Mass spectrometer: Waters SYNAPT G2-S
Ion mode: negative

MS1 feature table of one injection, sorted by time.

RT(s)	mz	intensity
125	244.889	5.1e2
125	446.903	4.9e2
125	435.007	3.7e2
126	367.021	6.3e2
127	146.961	7.6e2
130	322.904	3.5e2
131	514.891	5.4e2
131	244.886	4.8e2
131	243.073	4.4e2
131	445.120	3.6e2
135	497.991	9.0e2
135	373.993	5.2e2
136	240.870	4.0e2
138	441.024	7.9e2
139	312.095	1.4e3
139	633.971	4.1e2
140	266.089	2.2e3
140	691.064	5.6e2
140	431.167	4.7e2
140	237.093	4.6e2
142	331.127	2.7e3
142	144.067	2.6e3
142	212.054	1.7e3
142	74.025	5.2e2
142	274.024	4.8e2
142	256.080	4.1e2
143	254.927	5.0e2
143	535.087	4.8e2
146	425.991	3.9e2
146	518.869	3.6e2
148	359.984	7.5e2
149	365.135	6.0e2
150	571.995	1.1e3
150	369.037	5.7e2
150	633.963	5.3e2
150	313.978	3.9e2
150	707.968	3.7e2
150	284.020	3.4e2
150	441.981	3.4e2
151	237.090	4.3e2
151	308.071	3.4e2
152	525.086	1.2e3
152	341.083	6.6e2
152	394.137	4.7e2
152	144.045	4.5e2
152	584.159	3.9e2
152	284.000	3.6e2
153	436.020	2.8e3
153	513.963	6.5e2
153	547.066	3.9e2
153	146.061	3.6e2
153	585.926	3.4e2
154	374.086	1.5e3
154	617.063	9.0e2
154	759.053	6.6e2
154	668.146	4.6e2
154	565.047	4.0e2
154	878.126	3.8e2
154	306.002	3.6e2
156	606.179	3.4e3
156	413.102	3.0e3
156	222.030	2.8e3
156	674.166	2.8e3
156	103.055	2.3e3
156	276.085	2.2e3
156	623.081	1.7e3
156	742.153	1.7e3
156	362.016	1.6e3
156	299.063	1.5e3
156	793.238	1.5e3
156	429.074	1.3e3
156	549.076	1.2e3
156	481.090	1.2e3
156	263.996	1.0e3
156	548.149	9.0e2
156	861.226	9.0e2
156	810.143	7.4e2
156	600.163	7.3e2
156	284.029	5.4e2
156	685.051	5.1e2
156	980.296	4.8e2
156	477.078	4.7e2
156	804.123	4.4e2
156	497.060	4.0e2
156	592.224	3.9e2
156	167.022	3.7e2
156	358.004	3.5e2
156	752.110	3.4e2
157	368.033	3.4e3
157	300.046	1.9e3
157	405.163	1.9e3
157	725.253	1.8e3
157	72.009	1.2e3
157	691.068	1.1e3
157	513.184	1.1e3
157	532.175	1.1e3
157	310.002	1.1e3
157	736.134	6.7e2
157	616.137	4.3e2
157	545.065	3.7e2
